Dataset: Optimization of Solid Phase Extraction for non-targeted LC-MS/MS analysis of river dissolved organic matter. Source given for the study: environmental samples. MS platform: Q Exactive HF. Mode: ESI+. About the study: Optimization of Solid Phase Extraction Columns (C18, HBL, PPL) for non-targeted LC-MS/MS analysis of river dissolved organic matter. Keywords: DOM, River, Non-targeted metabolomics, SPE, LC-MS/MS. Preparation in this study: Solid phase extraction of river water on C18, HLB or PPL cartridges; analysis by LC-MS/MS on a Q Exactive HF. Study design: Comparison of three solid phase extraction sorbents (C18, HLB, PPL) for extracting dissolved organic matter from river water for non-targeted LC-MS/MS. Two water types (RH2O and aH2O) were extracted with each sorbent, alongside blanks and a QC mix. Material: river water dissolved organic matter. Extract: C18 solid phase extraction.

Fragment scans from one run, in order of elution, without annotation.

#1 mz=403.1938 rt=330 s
74.0968[4] 93.0703[2] 107.0857[3] 109.0650[2] 119.0856[3] 133.1007[2] 143.0857[2] 145.1005[2] 150.0779[3] 159.1163[3] 175.0744[2] 185.0956[2] 203.1053[2] 213.1274[2] 223.1121[2] 231.0841[5] 273.1670[9] 331.1714[100] 331.2098[28] 339.1572[2] 345.1895[3] 385.1592[4]

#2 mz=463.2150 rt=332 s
74.0969[12] 109.1009[4] 133.1012[4] 173.0954[4] 187.0577[59] 204.9710[4] 213.0734[8] 229.1412[100] 231.0835[82] 255.1578[20] 257.0988[8] 275.1097[4] 463.2114[4]

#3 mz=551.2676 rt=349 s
74.0970[8] 83.0496[3] 178.0562[4] 217.1058[4] 229.1405[17] 231.0843[42] 257.0988[5] 273.1676[76] 275.1097[100] 299.1826[14] 301.1239[16] 317.1938[8] 319.1353[7] 393.2830[4] 417.4598[4]

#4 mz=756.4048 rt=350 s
59.0499[6] 73.0655[4] 74.0969[2] 87.0445[2] 89.0602[21] 117.0913[3] 123.0112[100] 133.0859[4] 141.0217[8] 167.0371[11] 211.0644[4] 218.0681[5] 255.0901[3]

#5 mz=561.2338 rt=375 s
59.0760[5] 74.0969[12] 243.1186[6] 305.1558[6] 331.1718[14] 372.1765[6] 411.1456[17] 429.1560[11] 473.1766[14] 481.2791[6] 561.2338[100]

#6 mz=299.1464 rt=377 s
81.0705[9] 93.0704[10] 95.0862[13] 107.0861[14] 121.0648[9] 131.0857[11] 173.1317[8] 183.1164[12] 187.1109[8] 195.1183[8] 197.1322[11] 199.1119[9] 211.1120[11] 211.1470[10] 253.1234[18] 253.1591[15] 271.1313[10] 271.1688[11] 281.0549[8] 281.1193[14] 281.1542[14] 299.1454[100]

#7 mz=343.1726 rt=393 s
74.0968[7] 95.0856[8] 105.0699[7] 107.0861[8] 109.0647[9] 119.0854[10] 133.1013[9] 145.1014[8] 169.0996[10] 183.1160[11] 185.1331[6] 187.0580[6] 197.1322[7] 213.1275[8] 255.1026[7] 269.1188[9] 271.1492[7] 297.1481[11] 297.1842[7] 303.3429[7] 325.1416[11] 343.1700[100]

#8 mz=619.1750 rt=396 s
74.0971[6] 99.9220[3] 220.1830[11] 472.1427[15] 473.1588[7] 502.1566[7] 503.2750[3] 504.1339[18] 514.1176[6] 517.1468[7] 528.1349[100] 529.1412[7] 545.1734[4] 557.1742[22] 575.1790[11] 601.1616[11] 602.1725[5] 619.1730[49]

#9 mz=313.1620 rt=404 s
81.0700[2] 105.0696[2] 171.1162[2] 183.1177[2] 197.1326[2] 225.1328[3] 225.1597[100] 239.1424[3] 267.1374[3] 267.1747[3] 267.2077[5] 295.2015[76] 295.2409[2] 313.1612[30]

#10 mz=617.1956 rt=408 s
74.0971[5] 143.0594[4] 160.8180[4] 221.0291[9] 256.2097[4] 469.1206[5] 498.1205[7] 512.1387[43] 513.1773[6] 525.1457[6] 526.1558[7] 529.1403[5] 541.1790[27] 585.0682[7] 585.1691[100] 597.9682[4] 617.1870[8]

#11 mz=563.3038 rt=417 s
74.0966[5] 153.8337[2] 313.2640[2] 331.1695[5] 371.2001[2] 389.2094[3] 429.2390[4] 447.2931[10] 505.2218[3] 505.2980[40] 563.3011[100]

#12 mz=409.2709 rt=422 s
57.0706[11] 69.0703[2] 74.0971[100] 207.0916[17] 235.0982[10]

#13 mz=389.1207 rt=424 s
81.0703[7] 95.0863[6] 136.1769[5] 141.0522[11] 161.1318[6] 209.1321[7] 269.7693[6] 278.8111[5] 289.0679[10] 329.3438[5] 389.1187[100]

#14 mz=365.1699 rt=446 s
107.0852[7] 114.9371[5] 121.1026[7] 123.0817[5] 146.9819[56] 164.9924[12] 203.0458[8] 218.0976[32] 221.0560[6] 246.0128[6] 247.0710[26] 265.0807[53] 289.1895[14] 303.3303[10] 319.1373[5] 333.1785[65] 365.1682[100]

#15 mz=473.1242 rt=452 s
57.9532[4] 65.9894[4] 74.0968[5] 113.9821[5] 326.0235[6] 347.1251[8] 391.1534[7] 411.0854[13] 455.1129[100] 473.1226[12]

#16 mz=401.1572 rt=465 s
95.0860[6] 119.0857[9] 185.1335[7] 220.1031[16] 343.1518[11] 401.1546[100]

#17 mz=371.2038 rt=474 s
59.9085[36] 91.0576[100] 95.0859[56] 121.1017[43] 174.0661[42] 196.1046[40] 197.1311[46] 271.7184[40] 285.0102[45]

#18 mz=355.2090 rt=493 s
58.0023[6] 71.0859[5] 91.0578[6] 93.0702[10] 109.0654[8] 123.0800[5] 309.1860[6] 355.2095[100]

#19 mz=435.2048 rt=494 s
57.0705[8] 67.0595[6] 74.0971[100] 74.9888[6] 89.0601[8] 115.0536[6] 303.3185[9] 376.2598[7]

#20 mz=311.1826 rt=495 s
69.0704[9] 95.0856[11] 111.9349[9] 143.0824[18] 171.1160[11] 183.1172[10] 185.0279[13] 293.1541[14] 296.9161[10] 303.3291[13] 311.1845[100]

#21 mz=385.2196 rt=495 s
65.0343[19] 159.1170[27] 219.0157[100] 303.3175[25] 313.1977[44] 327.2133[39]

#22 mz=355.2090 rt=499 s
81.0708[7] 91.0575[9] 95.0863[7] 111.8738[6] 218.2727[26] 285.0085[8] 303.3285[9] 355.2084[100]

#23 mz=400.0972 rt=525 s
57.0705[16] 74.0971[100] 219.9305[16] 373.3401[6]

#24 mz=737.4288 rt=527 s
106.9233[6] 139.8399[6] 149.9248[6] 155.8629[5] 599.8008[6] 621.4115[17] 679.4284[32] 737.4319[100]

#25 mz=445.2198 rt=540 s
64.4742[2] 217.6181[17] 273.1669[12] 303.3356[4] 445.2190[100]

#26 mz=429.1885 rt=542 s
67.0549[5] 83.8842[4] 303.3264[7] 371.1801[10] 407.1325[4] 429.1886[100]

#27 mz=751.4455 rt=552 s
65.9723[4] 303.3168[6] 303.3503[4] 389.2097[5] 621.4175[37] 679.4251[53] 693.4197[4] 751.4506[100]

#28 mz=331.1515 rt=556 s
57.0708[6] 69.0706[8] 81.0702[5] 93.0702[4] 95.0861[6] 98.9851[5] 106.0870[6] 109.1019[5] 121.1021[4] 123.1175[5] 133.1014[5] 171.1157[4] 267.1754[8] 275.1280[7] 285.1835[5] 313.1805[10] 331.1511[100]

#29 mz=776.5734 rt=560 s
57.0341[7] 59.0498[100] 89.0602[2] 103.0755[5] 115.0755[4] 117.0914[22] 175.1330[4] 217.0756[14] 303.3387[4] 379.0760[2] 623.6288[2] 720.3370[2]

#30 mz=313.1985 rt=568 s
69.0703[6] 69.8921[4] 81.0703[6] 95.0862[7] 107.0491[7] 121.0644[6] 127.8589[5] 145.0653[7] 147.1165[10] 149.0592[12] 157.1005[7] 169.1011[8] 171.1176[6] 181.0854[7] 211.1106[6] 211.1479[10] 225.1645[7] 267.1732[7] 267.2069[5] 295.1700[8] 313.2001[100]

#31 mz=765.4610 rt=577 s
296.9143[6] 621.4178[100] 690.6268[7] 693.4368[59] 765.4557[75]

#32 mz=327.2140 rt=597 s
69.0702[7] 77.0059[9] 81.0704[11] 95.0162[26] 95.0493[8] 98.9844[15] 107.0857[10] 119.0855[11] 153.0696[15] 183.1190[8] 199.1106[10] 233.0365[18] 251.0449[11] 258.9872[10] 284.8686[8] 299.2014[9] 303.3386[9] 327.2119[100]

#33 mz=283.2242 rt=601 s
57.0704[8] 67.0548[4] 69.0705[9] 81.0703[12] 83.0860[4] 95.0857[11] 109.1015[9] 119.0850[5] 121.1002[5] 123.1170[6] 160.1933[5] 195.1174[5] 256.9863[4] 268.9777[15] 271.7816[4] 283.2271[100]

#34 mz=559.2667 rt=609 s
57.0705[8] 71.0863[8] 74.0968[11] 89.0602[12] 111.0419[8] 141.0156[9] 147.1731[7] 161.9533[6] 177.1107[5] 205.0934[6] 268.1189[8] 501.2609[15] 559.2650[100]

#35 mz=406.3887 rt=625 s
57.0705[11] 74.0970[100] 276.9023[2] 303.3322[5]

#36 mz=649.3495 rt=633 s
68.9804[26] 74.0976[35] 94.1130[28] 111.0418[82] 122.0616[28] 127.0367[100] 171.0639[33] 199.0939[34] 303.3237[51]

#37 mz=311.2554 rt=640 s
81.0705[7] 83.0864[4] 95.0855[6] 97.1014[4] 109.1016[8] 121.1022[4] 135.1172[5] 149.1321[4] 155.0574[4] 262.2634[4] 303.3288[6] 311.2565[100]

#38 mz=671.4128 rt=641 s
59.0498[6] 74.0970[19] 215.0524[17] 220.8278[5] 552.2698[5] 561.9911[5] 671.4139[100]

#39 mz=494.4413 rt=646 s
56.0047[6] 57.0707[15] 74.0970[100] 115.9665[5] 218.1223[25] 247.1751[5] 303.3332[9] 381.8305[5] 491.1297[6]

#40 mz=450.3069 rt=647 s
57.0705[16] 70.9010[5] 74.0970[100] 127.9505[5] 325.6848[6]

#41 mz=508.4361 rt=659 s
57.0706[14] 74.0970[100] 129.0923[2] 217.8331[13] 303.3223[4] 353.8555[2]

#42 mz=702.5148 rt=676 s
57.0707[10] 59.0498[12] 74.0971[100] 88.0601[6] 100.9567[6] 105.9909[6] 658.1746[7]

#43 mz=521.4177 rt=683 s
56.1926[4] 59.6318[4] 144.3989[5] 217.2809[32] 267.1929[26] 303.3305[9] 521.4174[100]

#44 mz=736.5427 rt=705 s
56.9802[3] 57.0705[15] 74.0970[100] 110.1324[3] 303.3237[9] 383.1418[4] 439.2003[6] 490.7400[3] 495.2669[12] 551.3264[3] 607.3996[4] 644.1169[3]

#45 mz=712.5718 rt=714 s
57.0705[17] 74.0970[100] 129.9883[6] 135.0426[6] 249.2071[6] 303.3258[14]

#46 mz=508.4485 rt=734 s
57.0706[18] 71.0861[16] 74.0970[56] 98.9846[100] 116.9950[2]

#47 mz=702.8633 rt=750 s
89.8671[5] 90.9770[62] 158.9641[49] 226.9514[100] 244.0106[5] 311.9523[6] 362.9253[7] 453.0939[5] 466.2968[5]

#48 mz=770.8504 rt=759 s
90.9771[74] 158.9639[61] 226.9514[100] 303.3190[13] 362.9227[6] 743.3123[6]

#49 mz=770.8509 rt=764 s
90.9771[60] 104.0863[5] 158.9639[75] 226.9513[100] 285.9090[6] 303.3186[12] 303.3528[7] 361.3104[5] 362.9274[10] 455.9016[6]

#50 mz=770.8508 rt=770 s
84.0698[4] 84.9654[4] 90.9771[63] 158.9641[50] 226.9515[100] 362.9236[10]

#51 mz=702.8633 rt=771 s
90.9771[80] 158.9639[61] 225.0479[3] 226.9514[100] 362.9268[6] 372.3089[4]

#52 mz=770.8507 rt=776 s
90.9771[65] 121.9437[4] 134.9031[4] 158.9642[65] 226.9518[100] 303.3176[10] 304.1558[5] 314.8232[4] 362.9248[7] 507.5070[4] 571.9196[6] 622.8329[5]

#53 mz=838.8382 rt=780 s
90.9771[41] 154.8026[4] 158.9642[49] 219.9955[14] 226.9516[100] 294.9389[5] 361.1990[4] 362.9254[20] 430.9141[4]

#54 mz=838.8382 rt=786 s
71.0543[4] 90.9770[48] 93.8803[4] 158.9643[47] 226.9514[100] 286.0061[4] 362.9259[19] 430.9162[5] 502.1009[4]

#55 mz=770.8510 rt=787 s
65.9079[3] 70.0739[3] 90.9771[47] 97.8643[3] 158.9641[47] 226.9514[100] 226.9768[5] 303.3442[3] 345.6717[4] 362.9265[7] 437.9341[3]

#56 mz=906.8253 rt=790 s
90.9769[45] 133.1107[5] 158.9644[48] 164.0225[6] 164.9095[6] 226.9270[7] 226.9514[100] 303.3217[16] 362.9258[16] 430.9039[6] 719.9341[6]

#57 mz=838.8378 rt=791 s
59.9944[5] 89.9953[4] 90.9771[55] 158.0950[5] 158.9641[50] 226.9515[100] 294.9387[8] 303.3344[10] 359.2104[5] 362.9254[18] 430.9152[6] 602.9850[5]

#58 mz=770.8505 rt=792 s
74.0970[3] 90.9771[56] 125.8546[4] 158.9637[51] 193.9032[4] 226.9514[100] 294.9389[4] 362.9268[10] 429.0582[4]

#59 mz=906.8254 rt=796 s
68.0630[6] 71.0332[4] 80.9031[5] 90.9771[51] 158.9641[47] 226.9516[100] 303.3232[6] 362.9257[14]

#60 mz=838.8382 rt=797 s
90.9772[49] 103.0043[4] 158.9642[42] 226.9515[100] 271.9491[4] 294.9384[8] 362.9255[16] 430.9140[6]
